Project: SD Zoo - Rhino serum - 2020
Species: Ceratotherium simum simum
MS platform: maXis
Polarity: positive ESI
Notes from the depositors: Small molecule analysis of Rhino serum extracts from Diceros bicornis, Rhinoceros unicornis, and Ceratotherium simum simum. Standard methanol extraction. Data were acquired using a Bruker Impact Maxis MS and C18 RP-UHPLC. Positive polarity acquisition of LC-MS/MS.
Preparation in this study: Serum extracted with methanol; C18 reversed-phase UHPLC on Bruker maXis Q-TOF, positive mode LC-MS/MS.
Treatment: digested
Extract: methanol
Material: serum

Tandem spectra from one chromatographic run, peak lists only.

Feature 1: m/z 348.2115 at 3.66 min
<8%: 110.092; 123.115; 185.176; 186.026; 293.137 | 8-33%: 84.080; 128.106; 191.064 | >33%: 184.169

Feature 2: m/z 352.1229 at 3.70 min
<8%: 119.086; 128.049; 143.061; 166.051; 173.072; 178.042; 180.059; 188.083; 189.092; 275.069; 293.137 | 8-33%: 146.063; 146.078; 163.031; 165.047; 171.056 | >33%: 145.076

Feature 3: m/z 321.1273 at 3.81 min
<8%: 91.054; 97.067; 166.048; 169.086; 215.017; 303.118 | >33%: 164.040; 165.048; 321.127

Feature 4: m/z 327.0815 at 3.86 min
<8%: 91.054; 133.102; 164.013; 166.047; 220.101; 247.086 | 8-33%: 163.035 | >33%: 164.040; 165.047

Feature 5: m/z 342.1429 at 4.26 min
<8%: 165.048; 219.092 | 8-33%: 178.048; 179.041 | >33%: 133.075; 177.048

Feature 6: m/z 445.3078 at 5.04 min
<8%: 95.082; 121.102; 145.103; 157.016; 181.123; 237.104 | 8-33%: 134.079; 139.048 | >33%: 133.076; 445.307

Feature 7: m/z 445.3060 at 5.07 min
<8%: 81.069; 91.054; 95.080; 97.103; 123.041; 134.080; 135.116; 139.049; 179.068; 197.078; 285.102; 427.293 | >33%: 133.076; 445.305

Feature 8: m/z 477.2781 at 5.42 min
<8%: 81.066; 95.084; 161.133; 167.045; 183.093; 191.064; 217.160; 288.161; 293.205; 307.157; 341.168; 359.180; 360.187; 361.186; 379.177; 380.178; 442.265; 457.249; 461.266; 477.274 | 8-33%: 133.076; 166.051; 287.156; 441.262; 459.269; 460.273; 475.262 | >33%: 165.048

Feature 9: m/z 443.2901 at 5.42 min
<8%: 97.065; 110.104; 119.082; 121.062; 123.041; 123.078; 135.079; 161.130; 238.111; 257.162; 349.167 | 8-33%: 134.079 | >33%: 133.076; 443.290

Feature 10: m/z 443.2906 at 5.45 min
<8%: 81.070; 83.084; 95.050; 111.047; 119.085; 121.063; 133.103; 135.048; 135.078; 139.113; 145.102; 155.108; 157.102; 169.089; 179.068; 267.125; 268.126; 280.073; 308.091; 355.219; 425.268; 426.278; 441.222 | 8-33%: 134.079 | >33%: 133.076; 443.288

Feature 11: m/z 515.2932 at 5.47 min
<8%: 123.082; 137.058; 139.111; 164.039; 165.042; 175.113; 206.083; 211.092; 211.136; 231.091; 297.134 | 8-33%: 193.123 | >33%: 205.079; 515.294

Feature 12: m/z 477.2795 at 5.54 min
<8%: 93.071; 107.084; 109.101; 111.080; 119.087; 125.098; 135.117; 153.125; 167.044; 175.111; 175.148; 193.123; 211.132; 212.137; 247.126; 273.138; 277.218; 287.155; 293.213; 295.224; 457.257; 460.269; 461.263; 477.277 | 8-33%: 166.051; 459.268; 475.261 | >33%: 165.048

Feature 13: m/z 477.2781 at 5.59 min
<8%: 83.085; 91.053; 95.050; 95.086; 111.082; 119.084; 125.095; 133.074; 147.119; 149.097; 157.102; 167.043; 175.110; 189.049; 194.127; 273.144; 274.142; 277.215; 293.212; 301.138; 457.251; 460.269 | 8-33%: 166.050; 193.122; 211.132; 459.270 | >33%: 165.048; 475.263

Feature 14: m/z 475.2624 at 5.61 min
<8%: 83.049; 95.052; 125.061; 125.100; 133.101; 139.111; 147.116; 153.126; 165.130; 167.042; 175.112; 212.137; 247.127; 248.238; 249.222; 277.211; 287.149; 293.213; 410.293; 441.258; 457.251; 460.276 | 8-33%: 166.051; 193.121; 211.134; 459.267 | >33%: 165.048; 475.265

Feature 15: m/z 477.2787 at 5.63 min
<8%: 83.086; 91.054; 93.066; 105.069; 107.085; 111.081; 119.085; 121.102; 133.077; 135.119; 149.130; 163.033; 166.052; 167.044; 175.109; 193.123; 194.126; 212.137; 247.128; 277.216; 441.257; 457.251; 460.271; 461.269 | 8-33%: 211.133; 459.267; 475.260 | >33%: 165.048

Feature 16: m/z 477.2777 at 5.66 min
<8%: 81.033; 81.068; 91.054; 109.101; 119.084; 125.095; 139.111; 147.118; 150.023; 155.103; 157.101; 167.045; 175.109; 189.046; 247.129; 273.151; 277.217; 278.223; 293.213; 457.254; 458.248; 460.274 | 8-33%: 166.051; 193.123; 211.134; 459.269 | >33%: 165.048; 475.263

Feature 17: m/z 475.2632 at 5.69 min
<8%: 83.086; 95.049; 105.033; 109.100; 121.101; 139.111; 147.115; 149.095; 151.112; 155.106; 157.103; 166.052; 167.043; 175.114; 189.047; 194.126; 212.135; 273.136; 277.214; 293.214; 301.140; 457.250; 460.272 | 8-33%: 193.122; 211.132; 459.267 | >33%: 165.048; 475.262

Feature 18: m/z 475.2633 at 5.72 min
<8%: 81.033; 93.071; 109.101; 111.080; 119.085; 123.080; 133.100; 155.105; 157.101; 167.044; 173.118; 174.119; 175.110; 189.048; 194.126; 212.139; 277.216; 293.212; 301.140; 457.253; 473.247 | 8-33%: 139.112; 166.051; 193.122; 211.135; 459.265 | >33%: 165.048; 475.262

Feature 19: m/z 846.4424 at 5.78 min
<8%: 120.089; 129.054; 135.080; 147.065; 281.139; 416.215; 438.198 | 8-33%: 119.085; 415.211 | >33%: 437.194

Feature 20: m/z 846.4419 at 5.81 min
<8%: 135.080; 281.140; 416.215; 438.198 | 8-33%: 119.085; 415.212 | >33%: 437.195

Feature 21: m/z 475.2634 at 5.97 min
<8%: 139.110; 167.044; 213.050; 357.200; 457.252 | 8-33%: 166.050; 293.206 | >33%: 165.048; 475.263

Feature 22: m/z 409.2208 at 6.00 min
8-33%: 163.112; 233.073; 336.154 | >33%: 195.102; 209.076; 220.105; 229.073; 231.089; 237.113; 247.086; 253.080; 264.069; 265.078; 333.184; 337.150; 349.162; 351.192; 369.191

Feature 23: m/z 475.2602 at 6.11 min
<8%: 109.101; 171.100; 191.059; 197.077 | 8-33%: 166.049; 293.212; 457.255; 473.245 | >33%: 165.049; 475.265

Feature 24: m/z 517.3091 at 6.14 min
<8%: 163.034; 167.042; 287.156; 293.141 | 8-33%: 164.040; 165.046; 206.083; 517.308 | >33%: 205.080

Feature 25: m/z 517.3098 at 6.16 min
<8%: 111.082; 115.077; 179.070; 207.077; 211.067; 235.126; 265.140; 282.279; 335.174 | 8-33%: 123.080; 135.118; 164.039; 206.082; 517.313 | >33%: 205.079

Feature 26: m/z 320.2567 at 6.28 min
<8%: 81.071; 106.067; 132.071; 133.077; 163.037; 163.121; 167.044 | 8-33%: 166.049 | >33%: 164.040; 165.048

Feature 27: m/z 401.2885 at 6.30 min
<8%: 82.064; 147.119; 165.049; 265.272; 282.278; 283.213; 286.198; 287.177; 383.269; 384.273 | 8-33%: 264.270 | >33%: 401.286

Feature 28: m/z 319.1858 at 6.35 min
<8%: 132.068; 163.034; 165.089; 166.052; 167.043 | >33%: 164.041; 165.048; 319.185

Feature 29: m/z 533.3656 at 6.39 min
<8%: 109.061; 165.048; 205.079; 211.096; 357.153; 531.325 | >33%: 533.367

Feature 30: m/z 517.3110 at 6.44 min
<8%: 99.044; 135.113; 137.056; 165.046; 179.068; 181.079; 207.076; 287.155; 295.152; 499.294; 500.295 | 8-33%: 164.041; 206.082; 517.313 | >33%: 205.078

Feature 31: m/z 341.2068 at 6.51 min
<8%: 79.057; 82.063; 93.071; 95.072; 107.085; 109.097; 119.086; 165.053; 173.131; 191.184; 237.108; 251.257; 265.269; 280.263; 341.209 | 8-33%: 250.252; 263.256; 264.267 | >33%: 262.253

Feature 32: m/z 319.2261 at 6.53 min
<8%: 82.068; 96.083; 107.084; 110.975; 147.001; 149.134; 164.041; 165.050; 203.103; 317.178 | 8-33%: 250.255 | >33%: 262.253

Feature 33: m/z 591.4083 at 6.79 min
<8%: 121.063; 123.043; 125.021; 135.116; 181.083; 197.076; 268.125; 271.121; 280.257; 294.180; 295.155; 320.254; 369.189; 385.186; 419.182; 421.222; 589.309 | >33%: 591.409

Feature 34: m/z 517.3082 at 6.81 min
<8%: 123.041; 155.067; 177.050; 193.087; 197.081; 253.142; 318.214; 369.202 | 8-33%: 164.043; 165.047; 206.083; 339.189; 499.294; 515.292 | >33%: 205.080

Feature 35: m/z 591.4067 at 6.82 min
<8%: 123.041; 137.056; 181.082; 197.077; 211.089; 237.110; 295.152; 320.263; 333.181; 339.190; 369.195; 589.259 | 8-33%: 295.116; 297.127; 317.212 | >33%: 591.410

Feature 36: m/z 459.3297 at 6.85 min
<8%: 137.057; 149.131; 164.036; 223.096; 339.192; 342.171 | 8-33%: 123.041; 165.049; 457.259 | >33%: 459.331

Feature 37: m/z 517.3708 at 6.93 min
<8%: 164.040; 197.078; 199.113; 206.086; 269.138; 293.133; 345.244; 515.291 | 8-33%: 205.078 | >33%: 517.371

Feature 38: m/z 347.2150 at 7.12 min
<8%: 95.085; 161.994; 163.031; 167.044 | 8-33%: 166.051 | >33%: 164.041; 165.049; 347.216

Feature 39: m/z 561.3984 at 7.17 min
<8%: 123.041; 123.081; 135.080; 179.094; 292.229; 385.185; 386.178; 431.189; 457.196; 514.272; 541.248; 559.319 | 8-33%: 513.265 | >33%: 561.399

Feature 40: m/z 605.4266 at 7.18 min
<8%: 209.080; 246.884; 255.122; 295.159; 410.115; 591.328 | >33%: 605.426

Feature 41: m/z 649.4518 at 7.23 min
<8%: 121.107; 123.041; 123.082; 181.083; 197.080; 223.089; 237.110; 387.191; 647.438 | >33%: 649.451

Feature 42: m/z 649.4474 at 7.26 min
<8%: 237.111; 329.159; 343.214; 363.176; 407.201; 647.412; 647.450 | >33%: 649.451

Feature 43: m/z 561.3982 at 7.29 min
<8%: 80.946; 123.082; 133.078; 209.078; 213.108; 237.112; 394.213; 431.188; 457.199; 514.269; 541.256 | 8-33%: 513.264 | >33%: 561.397

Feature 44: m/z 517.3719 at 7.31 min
<8%: 123.082; 165.048; 253.105; 263.136; 295.152; 343.219; 345.242 | >33%: 517.372

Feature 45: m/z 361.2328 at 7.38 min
<8%: 109.099; 149.022; 163.036 | 8-33%: 166.053 | >33%: 164.040; 165.048; 361.232

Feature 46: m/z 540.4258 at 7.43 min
<8%: 102.090; 123.079; 128.107; 139.006; 155.071; 177.090; 179.102; 180.071; 181.084; 195.103; 197.073; 237.109; 279.148; 295.152; 366.340; 381.153 | 8-33%: 123.117; 284.267; 341.326; 540.425 | >33%: 283.265; 340.323

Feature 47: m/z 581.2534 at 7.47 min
<8%: 123.043; 153.050; 155.068; 165.051; 181.081; 191.067; 295.150; 337.209; 343.229; 355.153; 578.410; 578.485; 579.280 | >33%: 579.380; 581.250

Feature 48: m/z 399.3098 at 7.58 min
<8%: 95.083; 153.088; 159.118; 175.023; 193.084; 209.077; 217.104 | 8-33%: 123.042; 165.051; 237.109; 343.222 | >33%: 399.307

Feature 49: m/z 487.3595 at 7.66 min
<8%: 80.946; 111.081; 123.044; 123.080; 193.096; 205.081; 355.150; 451.308 | 8-33%: 485.111 | >33%: 487.360

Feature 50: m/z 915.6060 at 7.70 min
<8%: 195.097; 913.504 | >33%: 915.605

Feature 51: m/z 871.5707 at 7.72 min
<8%: 173.102; 179.068; 237.118; 869.487 | >33%: 871.576
